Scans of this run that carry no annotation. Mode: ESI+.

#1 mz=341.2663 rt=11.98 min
FAINT [≤ 15 %]: 325.231 295.168 339.243 294.174 221.123 153.063 220.109 177.123 187.120 302.320 114.093 145.019 209.081 111.082 237.117 242.135 228.195
INTENSE [> 50 %]: 341.267

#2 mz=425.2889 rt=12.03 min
FAINT [≤ 15 %]: 382.236 364.164 423.128 155.022 149.026 121.110 364.215 423.250 179.041 365.274 366.219 189.017 235.103 320.186 315.126 298.169 301.299
INTENSE [> 50 %]: 425.287

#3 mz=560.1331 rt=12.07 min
FAINT [≤ 15 %]: 226.048 235.135 303.061 308.286 557.491
MODERATE [15–50 %]: 224.064 301.062 287.014 227.038 357.064 302.057 288.016 289.005 225.061 223.068 300.061 358.067
INTENSE [> 50 %]: 560.134

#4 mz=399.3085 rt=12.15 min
FAINT [≤ 15 %]: 291.164 194.082 156.142 123.111 352.219 397.285 121.067 205.196 161.095 107.086 184.031 343.140 329.173 311.308 178.162 336.222 237.115
INTENSE [> 50 %]: 399.308

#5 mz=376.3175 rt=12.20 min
FAINT [≤ 15 %]: 115.078 343.220 291.147 317.252 164.150 201.087 199.099 201.131 374.252 222.124 222.095 215.143 339.184 212.048 182.188 263.170
MODERATE [15–50 %]: 374.302
INTENSE [> 50 %]: 376.321

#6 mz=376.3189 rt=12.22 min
FAINT [≤ 15 %]: 307.200 317.129 125.019 338.136 123.041 175.135 161.091 134.097 127.115 317.211 318.209 319.149 361.158 183.065 283.206 135.119 186.129
INTENSE [> 50 %]: 374.302

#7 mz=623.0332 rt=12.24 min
FAINT [≤ 15 %]: 331.952 413.979 289.943 541.013 290.924 478.990 602.024 269.944 456.994 373.966
MODERATE [15–50 %]: 477.988 558.016 455.989 475.987 415.972 393.970
INTENSE [> 50 %]: 623.031 540.007

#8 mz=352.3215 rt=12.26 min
INTENSE [> 50 %]: 307.172 291.182 334.281 350.192 98.988 223.090 306.129 153.130 168.099 310.346 183.046 257.074 253.070 291.125 129.057 154.979 177.072 233.115

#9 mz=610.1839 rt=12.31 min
FAINT [≤ 15 %]: 267.000 419.997 287.018 241.091 281.048 416.041 240.095
MODERATE [15–50 %]: 285.008 167.055 356.070 415.035 300.060 357.069 418.990 221.084
INTENSE [> 50 %]: 355.071 239.096 299.062

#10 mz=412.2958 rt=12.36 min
MODERATE [15–50 %]: 377.319
INTENSE [> 50 %]: 376.318

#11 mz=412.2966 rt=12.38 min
FAINT [≤ 15 %]: 410.269 410.220
MODERATE [15–50 %]: 377.321
INTENSE [> 50 %]: 376.319

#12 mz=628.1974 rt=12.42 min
FAINT [≤ 15 %]: 286.011 267.000 373.083 361.029 281.051 341.017 167.056
MODERATE [15–50 %]: 299.063 223.064 285.009 225.044 356.070 359.027 300.064 357.068 303.021 371.104
INTENSE [> 50 %]: 355.070

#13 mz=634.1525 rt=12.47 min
FAINT [≤ 15 %]: 361.021 223.063 302.058 225.056 268.993 362.025 373.104
MODERATE [15–50 %]: 358.067 357.069 356.069 301.061 224.064 287.007 299.063 359.069 227.040 300.065
INTENSE [> 50 %]: 634.153

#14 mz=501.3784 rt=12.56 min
FAINT [≤ 15 %]: 461.263 223.093 253.138 227.021 377.319 228.033 248.983 267.122 311.164 291.210 358.266 499.368 123.042 374.114 481.384 197.077 229.062
INTENSE [> 50 %]: 501.374

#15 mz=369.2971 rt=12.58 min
FAINT [≤ 15 %]: 194.085 137.057 197.047 367.214 309.173 179.099 164.078 193.160 284.976 123.043 164.120 324.179 196.130 121.099 179.062 121.061 191.071
INTENSE [> 50 %]: 369.299

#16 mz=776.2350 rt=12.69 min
FAINT [≤ 15 %]: 225.043 361.028 360.024 301.058 281.049 445.116
MODERATE [15–50 %]: 359.028 223.064 167.055 371.100 285.012 357.068 356.070 429.093 373.082 300.063
INTENSE [> 50 %]: 355.070 299.061

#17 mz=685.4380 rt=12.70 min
FAINT [≤ 15 %]: 683.279 307.151 608.398 553.329 113.063 193.079 609.410 325.176 199.149 291.188 473.333 151.144 301.214 338.169 254.142 341.167 665.467
INTENSE [> 50 %]: 685.435

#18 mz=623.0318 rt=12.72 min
FAINT [≤ 15 %]: 457.976 287.952 414.965 540.073 251.115 329.959 560.019 208.973
MODERATE [15–50 %]: 477.988 413.975 558.016 475.992 393.973 455.987 415.971 331.958
INTENSE [> 50 %]: 623.035 539.998

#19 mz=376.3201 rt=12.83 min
FAINT [≤ 15 %]: 318.953 250.172 217.093 167.079 251.199 259.057 319.226 227.180 97.068 123.080 137.090 374.326 262.172 229.976 99.081 221.138 261.112
INTENSE [> 50 %]: 376.318

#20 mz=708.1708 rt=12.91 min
MODERATE [15–50 %]: 356.069 361.029 299.063 223.063 301.062 362.028 300.061 285.008 355.070 360.030 373.099 286.011 225.063 375.082 225.046
INTENSE [> 50 %]: 708.167 358.067 357.067

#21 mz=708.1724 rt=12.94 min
MODERATE [15–50 %]: 358.066 361.022 373.097 355.064 356.071 359.032 301.059 431.086 432.085 299.061 225.063 372.105 375.086 300.064 359.059 223.062
INTENSE [> 50 %]: 708.163 357.069

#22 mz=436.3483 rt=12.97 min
FAINT [≤ 15 %]: 167.038 103.118 123.035 167.066 123.122 247.173 207.108 169.099 180.105 237.112 264.113 128.082 358.258 214.249 323.129 151.979 274.109
INTENSE [> 50 %]: 149.023

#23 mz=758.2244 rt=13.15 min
FAINT [≤ 15 %]: 281.052 504.111 361.027
MODERATE [15–50 %]: 167.056 239.096 355.070 415.035 429.088 300.063 225.043 503.107 149.046 360.026 285.011 301.059 430.088
INTENSE [> 50 %]: 299.062 359.029

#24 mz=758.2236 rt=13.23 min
FAINT [≤ 15 %]: 416.033 344.976 301.060 356.070 240.095
MODERATE [15–50 %]: 167.055 239.094 355.068 415.036 300.062 225.041 429.085 360.030 341.019 503.103 281.051
INTENSE [> 50 %]: 299.060 359.027

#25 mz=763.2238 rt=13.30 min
MODERATE [15–50 %]: 361.025 505.104 281.049 417.030 239.095 355.067 430.090 416.045 356.070 227.040 431.084 429.094
INTENSE [> 50 %]: 301.059 359.027 299.061 300.060 360.028 167.054

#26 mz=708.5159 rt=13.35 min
FAINT [≤ 15 %]: 497.279 317.004 705.477 663.506 440.194 345.012 363.234
MODERATE [15–50 %]: 664.455 552.330 496.268 608.391 609.401 439.204 708.515
INTENSE [> 50 %]: 551.330 663.449 607.395 495.263

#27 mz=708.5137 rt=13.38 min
FAINT [≤ 15 %]: 439.204 553.339 440.207 609.412 307.114 554.336 109.103
MODERATE [15–50 %]: 664.458 496.269 608.397
INTENSE [> 50 %]: 607.390 551.327 495.264 663.454 552.328

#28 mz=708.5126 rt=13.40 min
FAINT [≤ 15 %]: 708.508 609.418 687.437 665.461 553.332 609.392 440.208
MODERATE [15–50 %]: 664.460 552.333 496.272 608.398 439.200
INTENSE [> 50 %]: 495.266 607.390 551.328 663.454

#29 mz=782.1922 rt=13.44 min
MODERATE [15–50 %]: 300.067 299.063 301.057 360.033 359.028 358.069 225.049 285.008 373.098 362.027 223.061 302.061 431.088 372.101
INTENSE [> 50 %]: 782.187 357.066 356.070 355.069

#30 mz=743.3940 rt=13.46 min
FAINT [≤ 15 %]: 287.087 688.444 217.109 214.150 655.534 384.217 165.053
MODERATE [15–50 %]: 686.441 687.429
INTENSE [> 50 %]: 685.432

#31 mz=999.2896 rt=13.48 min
FAINT [≤ 15 %]: 167.059 281.048
MODERATE [15–50 %]: 371.099 429.090 356.073 445.122 430.091 357.069 372.105 300.062 285.008 360.027 223.063 373.088 431.084
INTENSE [> 50 %]: 355.067 359.028 299.062

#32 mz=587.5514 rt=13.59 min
FAINT [≤ 15 %]: 181.091 585.463 179.071 109.066 205.043 349.115 221.118 302.370 451.360 355.063 176.120 403.251 296.135 475.292 179.107 383.992 173.076
INTENSE [> 50 %]: 587.557

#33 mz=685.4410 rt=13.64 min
MODERATE [15–50 %]: 285.007 225.038 431.087 300.061 430.081 683.594 101.063 553.332 167.058 418.998 123.042 362.032 496.269 281.052
INTENSE [> 50 %]: 359.028 239.095 355.068 361.025

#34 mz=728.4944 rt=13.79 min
FAINT [≤ 15 %]: 175.136 726.479 123.042 389.253 447.307 725.317 132.998 190.140 289.071 371.215 117.142 221.078 352.934 295.156 554.224 686.424
MODERATE [15–50 %]: 685.436
INTENSE [> 50 %]: 728.490

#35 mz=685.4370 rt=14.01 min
FAINT [≤ 15 %]: 359.026 355.061 225.047 292.194 221.087 319.071 511.159 123.040 247.099 419.008 683.509 158.969 297.034 137.061 303.034 460.937 387.218
INTENSE [> 50 %]: 685.436

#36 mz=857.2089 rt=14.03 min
FAINT [≤ 15 %]: 358.076 355.072 301.058 448.116 744.548 223.058 361.022 299.065 302.058 374.091 375.082 855.705 113.133 362.020 285.850
MODERATE [15–50 %]: 357.070
INTENSE [> 50 %]: 855.210 857.209

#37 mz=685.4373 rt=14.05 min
FAINT [≤ 15 %]: 226.947 251.032 216.919 360.028 225.041 443.230 158.963 376.306 475.025 361.019 326.169 553.343 665.467 97.063 238.111 683.451 423.119
INTENSE [> 50 %]: 685.436

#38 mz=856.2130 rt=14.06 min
FAINT [≤ 15 %]: 357.064 358.084 226.952 852.550 286.030 176.070 373.097 165.012 432.079 361.026 429.092 553.416 375.066 251.035
MODERATE [15–50 %]: 175.032 355.076 216.918
INTENSE [> 50 %]: 856.210

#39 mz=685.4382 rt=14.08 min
FAINT [≤ 15 %]: 226.952 216.918 285.014 359.023 210.085 218.921 256.818 304.084 157.081 359.079 423.184 243.098 394.052 177.118 197.084 164.998 240.849
INTENSE [> 50 %]: 685.433

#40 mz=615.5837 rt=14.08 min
FAINT [≤ 15 %]: 226.949 613.552 216.923 253.115 611.932 168.995 397.179 123.044 470.015 559.510 247.054 612.937 412.995 373.243 164.077 297.131 547.386
INTENSE [> 50 %]: 615.576

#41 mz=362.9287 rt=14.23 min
FAINT [≤ 15 %]: 100.081 206.075 124.090 360.224 162.107 309.158 333.136 281.045 361.365 266.190 267.101 252.140 265.127
MODERATE [15–50 %]: 226.952
INTENSE [> 50 %]: 158.964

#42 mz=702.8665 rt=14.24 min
FAINT [≤ 15 %]: 430.913 227.954
MODERATE [15–50 %]: 158.964 362.927
INTENSE [> 50 %]: 226.951

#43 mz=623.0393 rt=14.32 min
FAINT [≤ 15 %]: 413.980 331.954 415.968 541.012 351.961 457.986 269.936 353.950 395.963 274.934 289.943
MODERATE [15–50 %]: 477.989 558.016 455.985 393.973 475.994
INTENSE [> 50 %]: 540.004 623.031

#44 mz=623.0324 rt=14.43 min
FAINT [≤ 15 %]: 331.952 415.972 413.980 291.935 541.008 351.963 395.967 353.953 289.943 333.951 559.019
MODERATE [15–50 %]: 477.988 558.017 455.989 393.970 475.995
INTENSE [> 50 %]: 623.031 540.006

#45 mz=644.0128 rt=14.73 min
FAINT [≤ 15 %]: 346.895 433.119 533.780 458.274 425.065 229.083 462.232 346.819 297.874 520.008 154.017 339.819 437.047 522.844 465.777 544.384 602.024
INTENSE [> 50 %]: 644.008

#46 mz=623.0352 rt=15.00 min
FAINT [≤ 15 %]: 331.953 415.974 541.010 351.958 457.984 289.944 373.965 329.955 287.946 290.927
MODERATE [15–50 %]: 477.987 558.017 475.992 393.970 455.989 413.976
INTENSE [> 50 %]: 540.006 623.032

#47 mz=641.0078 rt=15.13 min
MODERATE [15–50 %]: 140.073 584.670 622.023 193.124 470.697 546.850 345.160 550.402 585.551 535.836 491.918 618.011 519.780 282.127 275.083 393.967 599.177
INTENSE [> 50 %]: 602.022

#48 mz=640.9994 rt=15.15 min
INTENSE [> 50 %]: 602.024 492.536 408.790 541.654 519.885 505.729 471.943 261.918 455.207 589.230 226.970 299.993 371.141 504.844 327.857 396.806 414.028 141.126

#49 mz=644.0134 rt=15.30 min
FAINT [≤ 15 %]: 602.025 418.473 396.995 434.837 550.033 448.840 538.012 376.302 417.722 582.014 393.970 516.825 552.895 583.103 609.689 459.719 545.799
INTENSE [> 50 %]: 644.014

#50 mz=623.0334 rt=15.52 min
FAINT [≤ 15 %]: 331.954 415.972 541.010 351.960 457.984 289.944 353.954 395.965 349.961 287.946
MODERATE [15–50 %]: 477.990 558.017 475.994 393.970 455.986 413.976
INTENSE [> 50 %]: 623.032 540.006

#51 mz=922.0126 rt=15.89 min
FAINT [≤ 15 %]: 622.037 301.141 727.687 301.081 614.768 773.650 602.357 819.613 838.885 206.078 819.792 835.240 721.649 653.942 710.591
INTENSE [> 50 %]: 922.019

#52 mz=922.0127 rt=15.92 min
FAINT [≤ 15 %]: 814.593 629.710 801.587 644.019 859.622 217.074 755.661 693.952 791.547
MODERATE [15–50 %]: 622.028
INTENSE [> 50 %]: 922.009

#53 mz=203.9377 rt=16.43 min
FAINT [≤ 15 %]: 177.912 148.961 150.912 184.933 185.929 151.979 186.933 166.948 111.946 177.945 118.069 150.947 130.917 167.951
MODERATE [15–50 %]: 167.918 149.908 168.923
INTENSE [> 50 %]: 203.939

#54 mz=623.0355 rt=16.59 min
FAINT [≤ 15 %]: 415.972 331.954 541.009 351.958 457.981 478.985 289.944 353.957 290.928 395.966
MODERATE [15–50 %]: 477.990 558.017 393.970 475.993 455.988 413.977
INTENSE [> 50 %]: 540.006 623.032

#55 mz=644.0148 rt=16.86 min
FAINT [≤ 15 %]: 602.021 630.987 107.085 603.016 389.779 365.431 518.705 468.960 411.837 415.787
INTENSE [> 50 %]: 644.006

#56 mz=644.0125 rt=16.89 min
FAINT [≤ 15 %]: 602.021 602.057 614.723 432.711 459.815 538.014
INTENSE [> 50 %]: 644.013

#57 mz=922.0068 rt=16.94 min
FAINT [≤ 15 %]: 622.032 644.016 653.741 717.667 301.142 632.699 471.358 115.037 763.746 764.665
INTENSE [> 50 %]: 922.013

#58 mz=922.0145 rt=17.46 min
FAINT [≤ 15 %]: 622.036 829.491 909.112 790.170 644.042 324.840 543.888
INTENSE [> 50 %]: 922.016

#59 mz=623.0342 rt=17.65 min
FAINT [≤ 15 %]: 415.972 331.954 541.009 351.960 457.984 289.943 290.929 287.948 333.951 353.959
MODERATE [15–50 %]: 477.991 558.017 393.969 475.994 455.988 413.977
INTENSE [> 50 %]: 623.031 540.006

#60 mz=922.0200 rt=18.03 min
FAINT [≤ 15 %]: 644.024 588.909 622.025 593.099 789.979 301.140 385.134 485.973 673.904 256.175 553.076 828.847 646.021 205.082 646.927 464.188 480.713
INTENSE [> 50 %]: 922.013

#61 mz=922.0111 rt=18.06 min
FAINT [≤ 15 %]: 247.938 622.045 549.129 781.375 296.008 644.000 848.826 114.977 678.905 394.003 190.046 471.289 284.806 283.898 304.946 537.070 648.612
INTENSE [> 50 %]: 922.015

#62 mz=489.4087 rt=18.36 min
FAINT [≤ 15 %]: 426.333 424.319 142.947 306.735 271.035 210.045 193.131 216.116 267.003 302.134 434.195 216.010 444.508 348.076
MODERATE [15–50 %]: 446.352 445.357
INTENSE [> 50 %]: 444.353 489.409

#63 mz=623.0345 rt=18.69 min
FAINT [≤ 15 %]: 413.978 415.972 541.011 331.953 351.961 457.985 289.942 287.949 269.940 333.947 373.965
MODERATE [15–50 %]: 477.989 558.018 475.993 455.986 393.971
INTENSE [> 50 %]: 540.006 623.031

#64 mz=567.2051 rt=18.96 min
FAINT [≤ 15 %]: 309.324 478.209 300.310 209.078 255.165 521.197 564.375 521.050 395.154 564.404 311.207 209.135
MODERATE [15–50 %]: 310.311 282.280 477.207 299.303 283.284
INTENSE [> 50 %]: 567.202

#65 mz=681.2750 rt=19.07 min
FAINT [≤ 15 %]: 635.269 592.274 251.124 287.149 511.156 584.315 679.269 590.266 175.153 546.273 608.391 589.266 337.156 377.200 367.169 497.264
MODERATE [15–50 %]: 591.278
INTENSE [> 50 %]: 681.272

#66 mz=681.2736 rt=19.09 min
FAINT [≤ 15 %]: 635.272 173.084 223.101 545.268 592.293 355.136 191.108 636.271 221.116 239.122 589.261 253.075 135.079 137.057 282.183 312.223
MODERATE [15–50 %]: 591.266
INTENSE [> 50 %]: 681.273

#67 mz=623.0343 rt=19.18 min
FAINT [≤ 15 %]: 413.976 125.991 351.958 289.945 290.925 457.984 247.936 373.963
MODERATE [15–50 %]: 558.017 477.989 475.995 393.972 455.988 415.971 331.953 541.007
INTENSE [> 50 %]: 623.032 540.005

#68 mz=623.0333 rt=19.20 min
FAINT [≤ 15 %]: 415.970 413.975 541.009 331.951 351.962 457.980 289.942 373.963 269.942 125.992 274.930
MODERATE [15–50 %]: 477.990 558.019 475.993 455.989 393.969
INTENSE [> 50 %]: 623.033 540.007

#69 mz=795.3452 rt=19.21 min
FAINT [≤ 15 %]: 705.338 308.955 249.071 235.085 414.172 209.115 484.077 178.099 104.036 435.196 476.133 675.330 673.192 309.209 316.186 381.150 236.058
INTENSE [> 50 %]: 795.337

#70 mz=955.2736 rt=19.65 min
FAINT [≤ 15 %]: 563.224 415.179 113.063 427.229 116.066 197.079 319.235 181.034 368.073 259.081 135.035 293.061 675.362 915.316 372.757
MODERATE [15–50 %]: 955.261 555.013
INTENSE [> 50 %]: 554.009

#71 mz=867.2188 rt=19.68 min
FAINT [≤ 15 %]: 103.076 555.999 195.100 251.129 301.184 850.174 303.151 121.105 749.273 311.146 282.104 254.823 435.994 261.028 373.197 498.471
MODERATE [15–50 %]: 555.012
INTENSE [> 50 %]: 554.010

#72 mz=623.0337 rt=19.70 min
FAINT [≤ 15 %]: 331.956 415.970 413.979 541.007 289.943 457.984 269.937 373.964 333.949 351.961 245.942
MODERATE [15–50 %]: 477.989 558.019 475.991 393.973 455.985
INTENSE [> 50 %]: 623.035 540.006

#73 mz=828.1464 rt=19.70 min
FAINT [≤ 15 %]: 211.098 556.004 554.010 826.377 169.090 814.184 273.128 185.075 179.105 181.046 155.072 383.267 202.081 115.077 125.065 685.410 443.519
INTENSE [> 50 %]: 828.151

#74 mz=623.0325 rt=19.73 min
FAINT [≤ 15 %]: 351.961 413.976 455.992 415.973 331.952 289.944 541.005 353.956 309.958 125.993 204.972 457.982
MODERATE [15–50 %]: 558.016 477.988 393.971 475.993
INTENSE [> 50 %]: 623.032 540.007

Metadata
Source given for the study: Colostethus panamansis
Mass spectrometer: maXis
Setting: ventral skin
Medium: R2A broth
Extract: ethyl acetate
Data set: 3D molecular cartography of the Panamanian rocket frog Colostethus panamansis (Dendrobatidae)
